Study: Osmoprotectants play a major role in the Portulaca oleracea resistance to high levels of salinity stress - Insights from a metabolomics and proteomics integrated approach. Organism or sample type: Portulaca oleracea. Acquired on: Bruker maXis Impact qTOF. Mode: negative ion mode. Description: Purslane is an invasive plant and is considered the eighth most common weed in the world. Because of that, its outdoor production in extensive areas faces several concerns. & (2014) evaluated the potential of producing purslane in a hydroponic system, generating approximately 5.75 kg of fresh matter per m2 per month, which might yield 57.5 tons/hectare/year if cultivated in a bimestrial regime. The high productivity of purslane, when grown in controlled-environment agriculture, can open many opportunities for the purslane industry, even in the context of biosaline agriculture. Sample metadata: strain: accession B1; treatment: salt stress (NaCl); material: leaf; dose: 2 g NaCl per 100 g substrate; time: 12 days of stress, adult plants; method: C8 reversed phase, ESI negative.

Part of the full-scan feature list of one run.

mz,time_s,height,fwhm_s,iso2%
415.2,480,3.4e3,4,-
664.2,480,1.7e3,4,-
352.1,480,7.9e2,4,-
307.1,480,9.6e2,4,-
351.1,481,4.6e3,4,-
420.6,481,1.1e3,3,-
433.2,482,4.3e3,4,-
431.2,484,1.9e3,4,-
387.2,484,4.2e3,3,-
361.1,485,1.9e3,4,-
391.1,487,1.6e3,5,-
373.1,487,1.3e3,5,-
493.6,487,6.6e3,4,-
494.1,488,4.1e3,4,-
988.3,488,1.2e3,3,-
504.6,488,7.4e2,3,-
694.2,488,9.3e2,3,-
508.6,490,3.2e3,4,-
519.6,490,7.2e2,3,-
509.1,490,1.7e3,4,-
431.2,492,8.1e2,3,-
439.2,494,6.9e2,2,-
415.2,495,2.5e3,4,-
591.2,497,1.1e3,8,-
856.2,502,2.3e3,3,-
826.2,502,1.4e3,3,-
421.2,502,6.6e2,1,-
366.1,503,8.8e2,3,-
431.2,503,4.2e3,4,-
365.1,504,4.8e3,4,-
377.2,504,2.3e3,4,-
485.6,504,9.7e2,3,-
1002.3,506,7.1e3,3,-
501.1,506,5.8e3,4,-
500.6,506,9.1e3,4,-
433.2,507,8.6e2,5,-
856.2,507,5.6e2,2,-
521.2,508,6.7e2,2,-
515.6,510,9.9e2,3,-
591.2,511,7.2e2,2,-
